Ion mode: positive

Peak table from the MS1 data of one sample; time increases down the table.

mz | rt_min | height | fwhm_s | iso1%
451.951 | 1.41 | 9.1e0 | 5 | -
231.000 | 1.41 | 7.1e0 | 5 | -
128.951 | 1.42 | 2.2e1 | 7 | -
127.038 | 1.42 | 1.0e1 | 5 | -
293.977 | 1.42 | 4.1e0 | 6 | -
145.011 | 1.43 | 9.8e0 | 3 | -
117.939 | 1.43 | 9.1e0 | 4 | -
116.035 | 1.43 | 3.5e0 | 4 | -
134.038 | 1.45 | 1.6e1 | 4 | -
102.061 | 1.45 | 7.1e0 | 4 | -
106.046 | 1.45 | 6.1e0 | 5 | -
439.016 | 1.45 | 1.0e1 | 3 | -
123.053 | 1.46 | 9.2e0 | 5 | -
403.983 | 1.46 | 9.1e0 | 4 | -
141.020 | 1.47 | 3.0e1 | 4 | -
148.063 | 1.47 | 2.3e1 | 6 | -
125.024 | 1.48 | 4.1e1 | 4 | -
451.986 | 1.48 | 1.9e1 | 4 | -
123.006 | 1.48 | 1.6e1 | 3 | -
127.035 | 1.48 | 9.1e0 | 2 | -
322.581 | 1.49 | 3.0e1 | 5 | -
189.123 | 1.49 | 2.9e1 | 4 | -
391.978 | 1.49 | 2.7e1 | 3 | -
382.003 | 1.49 | 9.0e0 | 3 | -
157.013 | 1.50 | 4.0e1 | 4 | -
175.021 | 1.50 | 2.6e1 | 3 | -
348.075 | 1.51 | 4.1e1 | 4 | -
147.031 | 1.51 | 3.6e1 | 2 | -
201.956 | 1.51 | 2.9e1 | 4 | -
191.969 | 1.51 | 5.1e0 | 4 | -
248.033 | 1.51 | 2.4e1 | 3 | -
117.938 | 1.51 | 5.1e0 | 3 | -
219.963 | 1.52 | 5.1e0 | 4 | -
189.035 | 1.53 | 1.4e1 | 5 | -
114.974 | 1.53 | 1.3e1 | 5 | -
115.038 | 1.53 | 1.1e1 | 6 | -
313.573 | 1.53 | 5.1e0 | 7 | -
188.093 | 1.54 | 2.2e1 | 5 | -
147.074 | 1.54 | 9.1e0 | 6 | -
256.133 | 1.55 | 2.8e1 | 2 | -
